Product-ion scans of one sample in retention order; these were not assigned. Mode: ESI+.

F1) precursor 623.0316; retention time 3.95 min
125.9649 (4), 189.0665 (7), 269.9232 (4), 287.9342 (4), 289.9303 (8), 290.9146 (5), 291.9260 (5), 311.9354 (5), 329.9471 (4), 331.9431 (14), 333.9391 (5), 349.9557 (3), 351.9509 (10), 353.9464 (5), 373.9568 (5), 393.9628 (27), 395.9591 (4), 413.9704 (17), 415.9664 (14), 455.9825 (23), 457.9780 (7), 475.9896 (23), 477.9853 (37), 478.9863 (4), 540.0041 (100), 541.0051 (9), 558.0143 (32), 623.0314 (77)

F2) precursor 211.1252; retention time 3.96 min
70.0300 (72), 72.0093 (9), 86.0652 (6), 92.9886 (10), 98.0294 (86), 104.9838 (6), 110.0357 (6), 111.9977 (9), 114.0632 (32), 115.0269 (8), 125.0442 (5), 127.0570 (5), 130.9733 (9), 132.9805 (4), 135.0645 (6), 137.0123 (4), 137.0459 (5), 138.1016 (82), 139.1067 (10), 140.1158 (5), 148.9889 (6), 152.0472 (5), 153.0413 (17), 154.0497 (100), 155.1300 (17), 183.1275 (42), 194.0954 (10), 211.1251 (51)

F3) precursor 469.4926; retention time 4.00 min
70.0296 (55), 84.0109 (24), 84.0480 (56), 86.0632 (19), 102.0236 (27), 110.0415 (64), 115.0576 (18), 120.0527 (75), 129.0755 (100), 130.9744 (25), 136.0496 (71), 166.0629 (16), 169.1098 (48), 171.0540 (13), 181.1125 (17), 195.0908 (20), 197.1090 (17), 217.1156 (33), 226.1382 (53), 227.1403 (20), 231.1072 (53), 245.1124 (15), 254.1350 (30), 263.1255 (100), 266.1450 (34), 338.1913 (15), 377.1791 (17), 411.7300 (14)

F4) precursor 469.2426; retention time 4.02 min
70.0298 (76), 84.0112 (11), 84.0476 (42), 102.0241 (19), 110.0420 (55), 115.0586 (16), 116.0415 (12), 120.0522 (54), 129.0760 (93), 130.9728 (12), 136.0503 (39), 155.0641 (13), 166.0648 (17), 169.1104 (30), 195.0915 (11), 211.1276 (11), 217.1137 (27), 226.1375 (55), 231.1060 (40), 245.1151 (19), 248.1355 (13), 254.1338 (14), 263.1242 (100), 266.1458 (42), 326.1583 (18), 377.1827 (12), 389.2073 (20), 417.2097 (14)

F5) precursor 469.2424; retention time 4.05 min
70.0303 (55), 84.0111 (32), 84.0476 (58), 102.0255 (25), 110.0415 (56), 120.0531 (100), 129.0752 (82), 130.9747 (20), 136.0490 (75), 166.0624 (17), 169.1107 (44), 181.0756 (17), 183.1247 (18), 209.0717 (21), 217.1151 (27), 223.0304 (16), 226.1372 (78), 231.1081 (49), 240.1168 (25), 245.1090 (27), 254.1342 (31), 263.1244 (98), 264.1267 (26), 266.1467 (48), 338.1849 (19), 377.1921 (18), 389.2068 (26), 414.1986 (18)

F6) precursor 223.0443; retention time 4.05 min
73.0115 (4), 98.9447 (4), 112.9631 (3), 116.9581 (3), 118.9695 (4), 130.9742 (5), 132.9861 (5), 136.9874 (4), 148.9866 (4), 150.9984 (9), 152.9826 (4), 167.0006 (4), 167.0361 (2), 169.0096 (4), 178.9428 (4), 180.9582 (4), 189.0002 (5), 190.9809 (72), 191.9801 (14), 192.9788 (10), 196.9544 (8), 207.0133 (82), 208.0143 (10), 208.9933 (100), 209.9929 (18), 210.9892 (13), 214.9674 (4)

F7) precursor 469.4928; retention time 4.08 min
70.0300 (67), 84.0117 (18), 84.0485 (68), 102.0252 (33), 110.0427 (62), 115.0572 (33), 120.0516 (37), 129.0759 (91), 130.9747 (27), 136.0507 (83), 166.0627 (19), 169.1101 (49), 170.1154 (18), 197.1112 (18), 211.1261 (18), 217.1161 (36), 226.1376 (56), 231.1068 (52), 233.1113 (16), 249.1205 (19), 263.1258 (100), 264.1284 (22), 266.1462 (44), 320.1499 (16), 326.1636 (18), 377.1826 (16), 389.2093 (25), 395.1987 (17)

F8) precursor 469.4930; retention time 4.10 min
70.0301 (50), 84.0112 (12), 84.0484 (37), 102.0239 (26), 110.0424 (45), 115.0577 (19), 120.0523 (50), 129.0759 (100), 130.9746 (22), 136.0495 (84), 148.9865 (16), 155.0670 (17), 166.0650 (18), 169.1106 (45), 197.1069 (14), 209.0768 (13), 217.1149 (39), 226.1375 (47), 231.1082 (44), 240.1155 (12), 245.1096 (16), 254.1336 (35), 263.1239 (90), 264.1306 (14), 266.1454 (31), 295.1463 (14), 323.1976 (14), 371.2029 (15)

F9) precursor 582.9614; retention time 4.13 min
70.0297 (23), 86.0643 (24), 110.0430 (34), 115.0581 (14), 120.0528 (20), 129.0763 (32), 136.0523 (13), 155.0592 (12), 166.0632 (13), 167.0617 (11), 169.1107 (30), 170.0404 (10), 171.0533 (14), 197.1099 (19), 217.1146 (11), 226.1057 (9), 226.1369 (31), 227.0866 (10), 245.1100 (10), 261.1077 (9), 263.1242 (100), 264.1307 (11), 266.1508 (12), 377.1836 (9), 395.1965 (14), 489.2337 (9), 526.2465 (15), 558.0107 (14)

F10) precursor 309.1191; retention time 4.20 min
84.0477 (5), 97.0335 (5), 110.0395 (9), 115.0090 (9), 130.9758 (17), 148.9872 (5), 151.0851 (6), 187.0074 (6), 197.1084 (7), 205.0172 (6), 309.1187 (100)

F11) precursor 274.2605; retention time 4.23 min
70.0296 (7), 88.0444 (7), 102.0610 (4), 105.0408 (4), 106.0567 (8), 117.0417 (4), 130.9756 (5), 148.9872 (3), 179.0841 (2), 191.0659 (2), 203.0670 (3), 205.0793 (2), 212.2214 (2), 218.0976 (2), 230.2288 (5), 256.2491 (19), 274.2598 (100)

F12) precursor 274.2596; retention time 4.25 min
70.0300 (4), 88.0432 (7), 91.0237 (4), 102.0611 (3), 105.0402 (5), 106.0566 (12), 110.0415 (3), 117.0422 (3), 148.9903 (2), 166.9999 (3), 179.0638 (2), 179.0855 (3), 203.0660 (3), 212.2158 (4), 218.0917 (4), 256.2482 (17), 274.2605 (100)

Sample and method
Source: Propionibacterium sp.
Acquired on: impact HD
Preparation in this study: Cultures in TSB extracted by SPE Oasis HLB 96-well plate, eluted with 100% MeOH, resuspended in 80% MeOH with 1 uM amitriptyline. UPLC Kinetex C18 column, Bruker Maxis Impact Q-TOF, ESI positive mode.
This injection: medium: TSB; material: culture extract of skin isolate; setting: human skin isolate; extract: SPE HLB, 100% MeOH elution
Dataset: Human Skin Microbiome Isolates
